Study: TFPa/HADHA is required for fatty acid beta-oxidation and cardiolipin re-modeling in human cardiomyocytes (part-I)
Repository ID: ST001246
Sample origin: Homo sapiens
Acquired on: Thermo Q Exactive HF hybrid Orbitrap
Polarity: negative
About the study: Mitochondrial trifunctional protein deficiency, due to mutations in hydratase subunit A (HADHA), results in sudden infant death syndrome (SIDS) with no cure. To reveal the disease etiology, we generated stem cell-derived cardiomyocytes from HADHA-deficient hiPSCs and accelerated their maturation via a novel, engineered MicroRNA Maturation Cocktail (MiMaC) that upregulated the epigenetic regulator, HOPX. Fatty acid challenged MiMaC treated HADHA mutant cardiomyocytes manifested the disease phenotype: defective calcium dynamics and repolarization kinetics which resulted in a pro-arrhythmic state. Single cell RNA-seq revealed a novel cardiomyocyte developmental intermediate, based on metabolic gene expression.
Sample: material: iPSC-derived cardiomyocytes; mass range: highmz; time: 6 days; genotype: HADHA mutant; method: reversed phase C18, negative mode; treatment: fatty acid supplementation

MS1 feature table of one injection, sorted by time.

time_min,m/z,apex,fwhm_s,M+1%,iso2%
0.62,1911.2325,2.7e4,2,124,109
0.62,1535.9810,7.5e4,2,100,76
0.62,1875.2558,4.6e4,2,127,79
0.62,1560.0252,3.2e4,2,110,52
0.62,1546.0099,2.6e4,2,96,48
1.20,1438.8160,4.1e4,2,78,35
1.20,1416.8342,3.4e4,2,79,37
3.11,1666.2756,2.4e4,1,95,-
3.11,1213.9842,1.9e4,2,91,66
3.11,1271.9974,1.8e4,2,91,45
3.11,1278.0136,1.4e5,2,85,-
3.11,1202.0284,9.1e4,2,89,-
3.11,1361.0210,7.3e4,2,45,-
3.11,1584.2674,4.9e4,2,91,51
3.11,1286.0387,3.8e4,2,-,-
3.11,1295.9869,3.2e4,2,77,73
3.11,1508.2822,2.9e4,1,94,49
3.11,1325.0293,2.8e4,2,49,22
3.11,1354.0021,2.2e4,2,-,-
3.11,1691.2356,2.2e4,2,56,32
3.11,1281.0235,1.8e4,2,43,-
3.11,1590.2851,2.5e4,2,100,51
3.12,1502.2641,3.6e4,1,89,46
3.12,1318.0071,2.6e4,2,89,39
3.12,1383.9760,2.6e4,2,93,45
3.12,1242.0205,2.3e4,2,88,-
3.12,1389.9954,2.2e4,2,84,39
3.12,1284.0308,1.1e5,2,78,-
3.12,1280.0188,5.4e4,2,-,-
3.12,1366.0365,4.2e4,2,84,44
3.12,1204.0353,3.4e4,2,28,-
3.12,1324.0251,3.3e4,2,-,-
3.12,1379.9952,3.0e4,2,52,48
3.12,1262.0412,2.9e4,2,89,54
3.12,1465.9836,2.5e4,2,93,-
3.12,1377.9891,2.4e4,2,87,-
3.12,1690.2325,2.0e4,2,-,-
3.12,1355.0052,1.9e4,2,-,-
3.12,1360.0172,9.0e4,2,-,-
3.12,1442.0257,3.5e4,2,77,-
